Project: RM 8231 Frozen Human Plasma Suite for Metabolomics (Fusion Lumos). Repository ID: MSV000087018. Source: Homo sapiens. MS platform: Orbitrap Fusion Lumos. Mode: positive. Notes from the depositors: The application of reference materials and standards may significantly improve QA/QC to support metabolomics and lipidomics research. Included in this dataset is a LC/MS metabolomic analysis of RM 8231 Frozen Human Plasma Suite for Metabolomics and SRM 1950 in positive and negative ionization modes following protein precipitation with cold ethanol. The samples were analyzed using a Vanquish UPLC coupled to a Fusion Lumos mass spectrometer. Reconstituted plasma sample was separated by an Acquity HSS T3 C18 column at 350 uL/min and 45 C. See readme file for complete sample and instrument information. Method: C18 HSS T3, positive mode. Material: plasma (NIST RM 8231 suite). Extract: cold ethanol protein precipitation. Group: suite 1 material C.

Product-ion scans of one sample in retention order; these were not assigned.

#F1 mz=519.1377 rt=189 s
73.046 222 / 91.056 219 / 149.044 244 / 167.054 444 / 223.063 47 / 225.042 53 / 239.094 83 / 280.262 20 / 281.051 118 / 283.029 78 / 299.060 999 / 344.975 229 / 359.027 96 / 415.035 98

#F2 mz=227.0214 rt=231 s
55.054 418 / 56.964 234 / 57.069 411 / 69.069 344 / 81.069 203 / 83.085 301 / 84.959 184 / 93.069 298 / 93.100 159 / 95.085 301 / 161.810 170 / 166.944 312 / 171.115 225 / 184.955 212 / 188.987 163 / 210.990 371 / 211.008 222 / 227.020 999

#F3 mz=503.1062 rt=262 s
73.046 430 / 74.046 79 / 91.057 525 / 149.044 467 / 150.045 153 / 167.055 884 / 168.055 333 / 239.094 170 / 240.095 102 / 281.052 132 / 282.051 121 / 299.061 805 / 300.061 999 / 344.975 256 / 345.975 302 / 359.026 118 / 360.026 144 / 416.035 190

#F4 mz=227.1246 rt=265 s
55.054 999 / 56.964 626 / 57.069 906 / 67.054 446 / 69.069 696 / 81.069 557 / 84.080 480 / 84.959 716 / 93.069 469 / 95.085 507 / 103.113 369 / 166.944 765 / 184.955 473 / 185.029 534 / 209.009 391 / 210.989 635 / 211.010 650 / 227.123 574

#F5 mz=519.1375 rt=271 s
73.046 192 / 91.057 244 / 149.044 228 / 167.054 416 / 223.063 41 / 225.042 77 / 239.094 83 / 281.051 102 / 283.029 76 / 299.061 999 / 344.975 258 / 359.027 90 / 415.036 91

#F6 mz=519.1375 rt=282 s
73.046 207 / 91.057 219 / 149.044 210 / 167.054 452 / 223.063 37 / 225.042 74 / 239.094 106 / 281.050 121 / 283.030 80 / 299.061 999 / 344.975 226 / 359.028 72 / 415.036 86

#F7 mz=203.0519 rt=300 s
55.054 22 / 56.964 999 / 84.959 37 / 85.028 35 / 134.059 95 / 162.054 68 / 176.038 162 / 178.053 129 / 194.048 35 / 196.064 62

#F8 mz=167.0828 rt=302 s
80.057 23 / 94.073 41 / 103.054 41 / 104.057 233 / 108.052 23 / 120.080 143 / 121.083 999

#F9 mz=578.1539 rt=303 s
210.049 999 / 391.093 180 / 578.153 148

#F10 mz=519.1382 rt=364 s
73.046 210 / 91.057 208 / 149.044 190 / 167.054 457 / 181.071 32 / 194.923 28 / 223.063 38 / 225.042 55 / 239.094 113 / 277.020 34 / 281.051 117 / 283.029 77 / 299.061 999 / 344.976 239 / 356.979 34 / 359.028 93 / 415.036 102 / 439.065 29

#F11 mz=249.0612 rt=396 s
67.054 71 / 69.069 40 / 81.069 101 / 84.959 51 / 93.070 43 / 95.085 95 / 118.995 59 / 119.085 43 / 132.044 36 / 165.128 34 / 217.064 121 / 235.075 76 / 239.042 52 / 249.060 999

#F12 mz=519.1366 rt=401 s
73.046 184 / 91.056 212 / 149.044 185 / 167.054 429 / 223.063 48 / 225.042 86 / 239.094 111 / 281.050 102 / 283.029 68 / 299.060 999 / 344.975 236 / 359.027 105 / 415.034 88

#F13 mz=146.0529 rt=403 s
91.054 396 / 117.057 101 / 118.064 999

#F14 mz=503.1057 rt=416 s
73.046 222 / 91.057 270 / 149.044 277 / 167.055 658 / 221.084 46 / 225.042 26 / 239.094 143 / 281.051 106 / 283.029 58 / 299.061 999 / 326.967 30 / 344.976 276 / 359.027 102 / 415.035 115

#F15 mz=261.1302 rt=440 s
56.964 117 / 60.062 40 / 81.070 51 / 84.959 117 / 86.096 55 / 93.070 41 / 121.100 54 / 149.023 108 / 152.986 37 / 155.001 57 / 173.011 72 / 182.996 56 / 188.955 54 / 189.007 46 / 201.007 85 / 219.016 108 / 229.001 65 / 261.130 999

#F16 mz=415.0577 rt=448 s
73.046 774 / 91.057 843 / 226.987 44 / 245.000 43 / 288.989 80 / 295.053 71 / 295.194 57 / 307.001 84 / 313.062 220 / 313.204 214 / 326.967 74 / 331.073 101 / 331.215 126 / 344.975 999 / 357.053 72 / 373.050 35 / 375.065 52 / 401.042 55

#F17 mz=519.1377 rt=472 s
73.046 235 / 91.057 240 / 149.044 231 / 167.055 384 / 175.033 40 / 223.064 31 / 225.042 62 / 239.094 99 / 281.051 104 / 283.029 89 / 299.061 999 / 344.975 248 / 345.018 23 / 359.027 108 / 415.036 104

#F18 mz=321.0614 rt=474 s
53.983 48 / 56.964 128 / 69.069 56 / 135.116 48 / 183.030 82 / 185.115 46 / 228.186 42 / 230.095 44 / 239.091 121 / 251.092 990 / 269.103 999 / 303.142 123

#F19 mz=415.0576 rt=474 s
73.046 636 / 91.057 878 / 167.054 29 / 244.999 32 / 270.979 39 / 288.989 58 / 307.000 52 / 313.062 109 / 313.203 215 / 326.965 81 / 331.072 233 / 331.214 92 / 344.975 999 / 349.083 29 / 373.048 31 / 387.098 47 / 391.058 31 / 401.041 77

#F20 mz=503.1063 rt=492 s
73.046 298 / 91.057 320 / 149.044 320 / 167.055 697 / 221.084 50 / 225.042 22 / 239.094 145 / 264.268 37 / 281.051 117 / 283.029 77 / 299.061 999 / 326.966 32 / 344.976 319 / 359.028 120 / 415.036 149

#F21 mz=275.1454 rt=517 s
55.054 57 / 56.964 103 / 81.069 64 / 84.959 149 / 91.053 50 / 107.085 60 / 112.060 54 / 158.929 70 / 161.039 47 / 183.049 125 / 188.955 125 / 201.060 67 / 201.140 61 / 206.965 134 / 229.000 66 / 247.010 75 / 275.146 999

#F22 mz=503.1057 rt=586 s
73.046 287 / 91.057 301 / 107.966 21 / 149.044 333 / 167.055 654 / 221.084 28 / 225.041 25 / 239.094 157 / 264.268 42 / 281.051 122 / 283.029 59 / 299.061 999 / 326.968 26 / 344.975 326 / 359.027 123 / 415.036 162

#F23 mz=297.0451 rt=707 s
55.054 35 / 56.965 35 / 57.070 41 / 69.070 35 / 73.046 49 / 81.069 39 / 84.959 117 / 91.057 42 / 95.085 34 / 98.974 39 / 265.021 51 / 266.998 143 / 267.030 38 / 269.013 60 / 282.994 43 / 283.029 973 / 285.045 410 / 297.045 999

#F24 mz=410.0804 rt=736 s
85.028 54 / 109.100 37 / 260.028 168 / 286.026 140 / 288.023 999 / 306.033 458 / 319.058 43 / 334.066 64 / 364.039 96 / 410.081 80

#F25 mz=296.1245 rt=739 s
55.054 282 / 61.895 270 / 74.005 668 / 81.069 513 / 95.085 483 / 96.043 282 / 113.041 500 / 120.011 587 / 125.095 449 / 151.012 359 / 204.947 326 / 222.049 609 / 223.181 282 / 237.100 431 / 267.091 392 / 268.100 412 / 280.108 410 / 281.109 999

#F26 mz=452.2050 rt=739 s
166.086 119 / 207.090 86 / 216.092 312 / 231.116 809 / 271.143 131 / 276.174 374 / 287.137 72 / 298.128 93 / 299.138 999 / 300.141 131 / 330.159 148 / 378.173 78 / 379.180 310 / 392.185 199 / 393.187 173 / 409.207 71 / 434.201 113 / 437.200 868

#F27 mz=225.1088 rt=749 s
55.054 892 / 56.964 999 / 57.069 949 / 67.054 692 / 69.069 653 / 81.033 674 / 81.069 978 / 93.069 698 / 95.085 995 / 105.069 809 / 119.085 640 / 123.043 918 / 165.090 656 / 169.100 866 / 179.106 889 / 183.116 945 / 197.011 728 / 197.106 736

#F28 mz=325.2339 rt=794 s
58.926 56 / 68.035 69 / 110.004 66 / 239.759 62 / 325.234 999

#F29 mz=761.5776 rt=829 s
60.080 34 / 86.096 143 / 87.099 25 / 124.999 79 / 184.073 999 / 185.076 278 / 186.077 179 / 187.080 23

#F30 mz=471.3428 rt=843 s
67.054 52 / 69.069 71 / 83.085 91 / 85.028 101 / 95.085 90 / 109.100 47 / 121.101 56 / 161.908 43 / 332.165 49 / 375.916 53 / 417.363 108 / 443.139 49 / 471.345 999

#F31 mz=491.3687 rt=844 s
55.054 490 / 57.069 702 / 67.054 684 / 69.069 872 / 71.085 549 / 81.069 999 / 83.085 839 / 85.101 325 / 86.096 871 / 95.085 945 / 109.101 646 / 124.999 391 / 161.132 325 / 221.824 311 / 319.194 479 / 321.333 677 / 339.342 419 / 415.352 468

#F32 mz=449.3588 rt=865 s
81.069 70 / 89.058 45 / 95.084 47 / 244.769 39 / 449.358 999

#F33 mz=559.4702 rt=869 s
55.054 202 / 57.069 178 / 67.054 178 / 69.069 292 / 81.069 322 / 83.085 243 / 93.069 209 / 95.085 402 / 97.100 199 / 105.069 141 / 107.085 195 / 109.100 182 / 119.085 169 / 121.100 195 / 135.116 146 / 163.147 116 / 541.462 126 / 559.472 999

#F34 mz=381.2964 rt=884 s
55.054 56 / 57.069 68 / 69.069 55 / 71.085 61 / 79.054 59 / 81.069 137 / 83.085 68 / 91.037 47 / 95.085 148 / 109.100 94 / 116.156 42 / 121.064 66 / 121.101 62 / 147.080 142 / 215.928 58 / 342.338 45 / 381.298 999

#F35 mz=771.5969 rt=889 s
60.080 44 / 86.096 172 / 87.099 48 / 124.999 84 / 184.073 999 / 185.076 331 / 186.077 248 / 187.080 28

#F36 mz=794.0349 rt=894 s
60.080 30 / 86.096 139 / 124.999 77 / 184.073 999 / 185.076 142

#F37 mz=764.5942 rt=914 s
60.080 31 / 71.073 21 / 86.096 171 / 87.099 52 / 124.999 88 / 127.004 22 / 146.982 26 / 184.073 999 / 185.076 377 / 186.077 405 / 187.080 98

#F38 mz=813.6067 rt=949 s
60.080 37 / 86.096 152 / 87.099 38 / 124.999 80 / 184.073 999 / 185.076 288 / 186.077 192 / 187.080 24

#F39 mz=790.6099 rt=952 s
60.080 38 / 86.096 178 / 87.099 65 / 120.965 60 / 124.999 89 / 127.003 37 / 164.008 69 / 184.073 999 / 185.076 421 / 186.077 422 / 187.080 91 / 649.516 33

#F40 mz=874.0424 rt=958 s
56.920 22 / 60.080 33 / 81.951 22 / 86.096 190 / 119.127 25 / 124.999 126 / 184.073 999 / 271.070 23 / 280.317 26

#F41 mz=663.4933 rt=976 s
55.028 29 / 57.069 151 / 97.864 24 / 115.925 24 / 157.136 25 / 184.072 72 / 184.090 29 / 327.076 207 / 383.139 413 / 439.201 619 / 495.263 999 / 551.326 439 / 607.389 195 / 663.492 631

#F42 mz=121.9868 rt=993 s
53.038 24 / 57.934 999 / 58.942 20 / 59.940 62 / 79.054 41 / 80.049 24 / 94.064 41 / 107.072 32 / 107.971 168

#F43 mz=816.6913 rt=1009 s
60.080 34 / 86.096 168 / 87.099 39 / 104.106 24 / 124.999 79 / 184.073 999 / 185.076 280 / 186.077 183 / 187.080 22

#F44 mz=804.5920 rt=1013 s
60.080 28 / 71.072 32 / 81.069 23 / 86.096 259 / 104.106 42 / 124.999 102 / 184.073 999 / 476.314 21 / 502.329 23

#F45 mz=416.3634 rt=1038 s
57.069 21 / 73.046 30 / 86.096 46 / 122.072 29 / 150.067 235 / 151.074 999 / 152.078 454 / 153.086 57 / 164.082 42 / 165.087 22 / 177.090 27 / 191.106 198 / 192.109 132 / 334.169 22 / 343.196 22 / 346.973 20

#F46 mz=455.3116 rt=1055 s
55.054 85 / 56.944 48 / 57.069 99 / 69.069 70 / 81.069 60 / 83.056 54 / 136.930 93 / 154.941 118 / 172.951 146 / 210.966 140 / 228.977 94 / 315.156 89 / 319.193 86 / 329.168 63 / 337.204 89 / 455.311 999

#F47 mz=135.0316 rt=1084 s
56.964 391 / 70.980 45 / 79.054 38 / 84.959 999 / 88.990 41 / 93.069 23 / 95.048 23 / 102.969 123 / 107.000 41

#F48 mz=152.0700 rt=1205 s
55.934 312 / 65.038 165 / 67.054 145 / 68.049 146 / 79.054 441 / 80.049 422 / 82.065 188 / 96.044 238 / 96.080 268 / 101.949 157 / 106.064 431 / 107.048 192 / 108.044 272 / 110.059 999 / 124.039 155 / 124.075 522 / 134.059 326 / 152.071 597

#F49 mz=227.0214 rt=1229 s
55.054 284 / 56.965 104 / 57.033 143 / 57.070 181 / 62.059 91 / 69.069 162 / 79.054 128 / 81.069 147 / 83.085 101 / 84.959 172 / 97.101 162 / 107.085 104 / 125.095 123 / 168.970 88 / 192.979 87 / 210.990 233 / 211.010 153 / 227.020 999

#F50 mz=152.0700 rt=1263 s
55.934 281 / 68.049 177 / 79.054 380 / 80.049 381 / 82.064 246 / 92.049 164 / 95.060 167 / 96.044 300 / 96.080 315 / 101.949 179 / 106.064 543 / 107.048 307 / 108.044 293 / 110.059 999 / 124.038 193 / 124.075 489 / 134.059 418 / 152.070 806

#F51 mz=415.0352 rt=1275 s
61.010 30 / 73.046 702 / 75.026 28 / 91.056 895 / 167.054 21 / 295.193 37 / 313.204 201 / 326.965 83 / 331.213 120 / 344.926 28 / 344.975 999 / 415.035 197

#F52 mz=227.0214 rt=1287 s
55.054 332 / 56.964 132 / 57.069 224 / 67.054 195 / 69.069 209 / 71.085 98 / 81.069 188 / 84.959 182 / 93.069 134 / 131.085 103 / 166.945 185 / 175.117 95 / 184.956 112 / 194.939 110 / 209.010 207 / 210.990 290 / 211.009 166 / 227.020 999

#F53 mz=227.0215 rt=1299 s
55.054 292 / 56.964 149 / 57.070 119 / 67.053 90 / 69.069 303 / 71.085 129 / 79.054 128 / 81.069 84 / 83.085 141 / 84.959 195 / 93.069 128 / 95.085 112 / 105.991 89 / 166.945 212 / 209.011 234 / 210.989 335 / 211.010 141 / 227.020 999

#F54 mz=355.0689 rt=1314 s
57.070 43 / 61.010 33 / 72.080 248 / 73.046 728 / 74.046 109 / 74.050 70 / 81.069 36 / 90.091 46 / 91.057 999 / 92.056 168 / 267.002 32 / 267.999 31 / 268.978 88 / 269.978 138 / 285.008 238 / 286.009 620 / 304.019 34 / 311.293 86
